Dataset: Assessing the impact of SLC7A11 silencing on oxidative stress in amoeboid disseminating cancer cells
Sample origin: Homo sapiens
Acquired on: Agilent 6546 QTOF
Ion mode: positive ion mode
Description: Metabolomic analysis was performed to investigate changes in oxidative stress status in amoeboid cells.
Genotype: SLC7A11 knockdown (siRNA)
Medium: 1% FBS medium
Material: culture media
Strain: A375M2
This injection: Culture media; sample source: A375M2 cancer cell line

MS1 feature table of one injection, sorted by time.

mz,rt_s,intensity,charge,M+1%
529.217,573,4.1e4,1,29
215.137,573,3.6e4,1,14
110.059,573,2.5e4,-,-
303.069,573,2.4e4,-,-
155.080,573,2.2e4,-,-
797.298,573,2.1e4,1,41
539.197,573,1.9e4,1,50
699.165,573,1.9e4,1,35
815.307,573,1.5e4,-,-
479.021,573,1.3e4,-,-
128.069,573,1.3e4,-,-
819.279,573,1.3e4,-,-
809.291,573,1.1e4,-,-
195.111,573,8.9e3,-,-
108.080,573,8.0e3,-,-
162.049,573,7.6e3,-,-
152.069,573,7.4e3,-,-
721.144,573,7.2e3,-,-
169.095,574,4.3e4,1,15
247.109,574,4.3e4,1,11
825.296,574,3.8e4,1,46
583.173,574,3.7e4,1,26
139.085,574,3.5e4,-,-
246.168,574,3.3e4,-,-
199.106,574,2.7e4,1,12
561.189,574,2.6e4,1,28
731.136,574,2.0e4,1,29
829.271,574,1.4e4,-,-
847.280,574,1.4e4,1,41
857.265,574,1.4e4,-,-
577.156,574,1.3e4,1,31
841.262,574,1.3e4,-,-
555.218,574,1.2e4,-,-
473.035,574,1.2e4,-,-
571.169,574,1.1e4,-,-
153.064,574,1.1e4,-,-
633.003,574,8.9e3,-,-
335.041,574,8.9e3,-,-
686.954,574,8.6e3,-,-
753.115,574,8.6e3,-,-
593.161,574,7.4e3,-,-
851.249,574,7.2e3,-,-
494.988,574,7.2e3,-,-
153.101,574,6.8e3,-,-
495.015,574,6.0e3,-,-
202.051,575,3.2e4,-,-
587.146,575,2.1e4,1,34
313.050,575,2.0e4,-,-
176.072,575,1.8e4,-,-
615.145,575,1.4e4,-,-
510.992,575,1.4e4,-,-
763.108,575,1.4e4,-,-
664.975,575,1.3e4,-,-
199.069,575,1.2e4,-,-
207.042,575,1.2e4,-,-
879.250,575,8.8e3,-,-
359.055,575,8.4e3,-,-
100.075,575,7.5e3,-,-
785.087,575,6.2e3,-,-
104.999,575,5.9e3,-,-
333.137,576,1.7e4,1,24
526.960,576,9.3e3,-,-
532.976,576,6.3e3,-,-
422.137,577,2.6e4,1,23
170.116,577,2.0e4,-,-
611.480,577,1.8e4,-,-
669.485,577,1.3e4,1,39
558.181,577,1.2e4,1,30
194.115,577,1.2e4,-,-
197.088,577,1.1e4,-,-
340.256,577,1.1e4,-,-
290.109,577,7.0e3,-,-
216.121,578,4.1e4,1,15
218.887,578,8.1e3,-,-
242.031,578,7.5e3,-,-
633.461,578,7.0e3,1,49
147.054,578,6.0e3,-,-
266.136,579,1.7e4,1,18
198.939,579,1.6e4,1,18
298.868,579,1.2e4,-,-
246.932,579,8.2e3,-,-
116.940,580,2.4e4,-,-
147.090,580,1.5e4,-,-
428.825,580,1.5e4,-,-
492.193,580,1.5e4,1,36
451.211,580,1.3e4,1,23
117.930,581,1.1e4,-,-
102.942,581,7.3e3,-,-
450.806,581,6.6e3,-,-
514.173,581,6.3e3,-,-
158.967,581,6.2e3,-,-
196.035,583,9.0e3,-,-
413.247,583,7.8e3,-,-
594.361,583,6.8e3,2,78
727.010,583,6.5e3,-,-
497.233,583,6.4e3,-,-
528.196,584,1.8e4,-,-
187.095,584,1.7e4,-,-
476.302,584,1.6e4,1,27
109.942,584,8.0e3,-,-
497.228,584,7.9e3,-,-
240.120,585,2.8e4,1,15
239.965,585,7.0e3,-,-
136.930,585,6.0e3,-,-
213.071,586,8.7e3,-,-
375.062,586,7.4e3,-,-
555.218,586,7.4e3,-,-
218.938,586,6.2e3,-,-
235.073,586,6.1e3,-,-
245.057,587,3.0e4,-,-
247.072,587,1.9e4,-,-
199.052,587,1.8e4,-,-
201.067,587,1.6e4,1,15
316.976,587,1.4e4,-,-
535.085,587,1.0e4,-,-
118.926,587,6.2e3,-,-
118.946,587,6.0e3,-,-
215.123,588,2.2e4,-,-
169.074,588,1.7e4,-,-
529.070,588,1.6e4,-,-
322.993,588,1.2e4,-,-
705.031,588,1.1e4,1,30
565.277,588,1.0e4,-,-
236.898,589,3.5e4,-,-
619.410,589,1.2e4,1,46
176.969,590,3.8e4,-,-
195.111,590,8.0e3,-,-
258.880,590,7.3e3,-,-
385.241,591,4.2e4,-,-
102.924,591,2.6e4,-,-
209.126,591,1.1e4,-,-
374.903,591,6.1e3,-,-
495.237,592,1.5e4,1,29
180.928,592,1.5e4,1,18
300.214,592,1.2e4,-,-
374.901,592,6.9e3,-,-
520.328,594,1.6e4,1,25
239.123,594,1.3e4,-,-
413.248,594,1.2e4,1,31
140.949,594,8.5e3,-,-
541.257,594,7.1e3,-,-
422.101,595,2.0e4,1,28
334.219,595,1.4e4,-,-
100.020,595,8.3e3,-,-
237.002,595,6.5e3,-,-
444.083,595,6.5e3,-,-
245.057,596,4.5e4,-,-
247.072,596,3.6e4,1,13
201.067,596,3.2e4,-,-
366.959,596,2.4e4,-,-
265.113,596,1.3e4,-,-
126.935,596,1.2e4,-,-
727.011,596,1.1e4,-,-
125.999,596,1.1e4,-,-
397.169,596,1.1e4,-,-
505.138,596,9.5e3,1,35
252.863,596,8.5e3,-,-
557.067,596,7.8e3,-,-
551.050,596,7.2e3,-,-
281.093,596,7.1e3,-,-
109.049,596,6.3e3,-,-
540.985,596,6.1e3,-,-
125.026,597,2.6e4,-,-
473.103,597,2.5e4,1,22
382.925,597,1.9e4,-,-
388.941,597,1.5e4,-,-
169.016,597,1.4e4,-,-
420.172,597,1.3e4,-,-
210.042,597,1.1e4,-,-
478.132,597,9.2e3,-,-
625.145,597,8.1e3,-,-
114.127,597,7.6e3,-,-
327.076,597,7.4e3,-,-
419.150,597,6.4e3,-,-
194.064,597,6.2e3,-,-
157.016,598,1.7e4,-,-
284.108,598,1.1e4,-,-
609.304,598,9.5e3,-,-
123.010,598,5.9e3,-,-
160.041,599,3.3e4,-,-
465.093,599,2.3e4,1,26
130.085,599,2.1e4,-,-
114.036,599,2.0e4,-,-
147.111,599,1.8e4,-,-
217.062,599,1.2e4,-,-
204.133,599,1.0e4,-,-
471.110,599,8.7e3,-,-
495.019,599,8.2e3,-,-
532.976,599,8.0e3,-,-
220.040,599,6.3e3,-,-
695.114,599,6.0e3,-,-
519.155,599,6.0e3,-,-
313.051,600,3.9e4,1,16
490.171,600,3.3e4,-,-
510.993,600,2.4e4,1,16
443.112,600,2.3e4,1,23
322.173,600,2.3e4,1,19
509.213,600,1.8e4,1,30
544.233,600,1.5e4,-,-
176.071,600,1.3e4,-,-
